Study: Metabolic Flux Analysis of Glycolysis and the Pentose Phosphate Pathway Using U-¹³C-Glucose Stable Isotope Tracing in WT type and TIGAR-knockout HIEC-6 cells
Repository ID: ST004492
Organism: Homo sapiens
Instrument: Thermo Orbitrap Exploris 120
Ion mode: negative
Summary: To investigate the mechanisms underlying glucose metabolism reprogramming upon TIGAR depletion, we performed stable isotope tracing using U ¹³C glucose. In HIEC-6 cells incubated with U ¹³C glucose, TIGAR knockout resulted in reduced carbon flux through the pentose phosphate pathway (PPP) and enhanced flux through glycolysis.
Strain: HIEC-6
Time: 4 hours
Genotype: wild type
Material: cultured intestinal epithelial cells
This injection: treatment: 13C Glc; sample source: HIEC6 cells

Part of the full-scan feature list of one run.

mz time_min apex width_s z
366.9660 3.90 2.1e6 4 -
237.0914 3.90 3.0e8 1 -
242.0435 3.90 1.7e6 3 1
513.1460 3.90 8.9e6 4 1
239.0872 3.91 1.6e7 3 1
239.0951 3.91 2.2e6 3 1
238.0947 3.91 3.0e7 3 1
475.1901 3.91 1.3e7 2 1
337.0168 3.91 7.9e6 3 1
202.0788 3.91 3.1e6 4 1
565.2297 3.91 2.8e6 2 1
203.0866 3.92 2.8e6 4 -
770.2066 3.93 1.2e7 3 1
769.2085 3.93 6.3e6 3 -
497.1721 3.93 1.5e7 4 1
568.0843 3.93 7.9e6 4 1
329.9857 3.93 3.5e6 4 1
365.9622 3.94 2.5e7 4 -
235.9737 3.95 4.9e6 24 1
158.9391 3.95 2.2e6 7 -
167.8344 3.95 1.8e6 1 -
134.8947 3.95 1.1e7 6 -
163.8403 3.95 6.9e6 2 -
165.8373 3.95 6.7e6 2 -
295.0501 3.95 2.0e6 2 1
136.8917 3.96 3.4e6 5 -
134.8948 3.97 8.8e6 1 -
116.9286 3.97 4.3e6 2 -
234.9758 3.97 3.5e6 25 1
141.0169 3.97 2.8e6 1 -
194.9058 3.98 3.2e6 2 -
319.0945 3.99 3.7e6 1 1
223.0199 4.00 1.2e8 1 -
116.9725 4.00 7.1e6 4 -
481.9826 4.00 6.8e6 3 1
480.9850 4.00 2.3e6 4 -
399.9796 4.00 2.2e6 2 -
280.9786 4.00 6.2e6 4 1
362.9817 4.00 6.0e6 4 1
772.9971 4.00 2.8e6 3 -
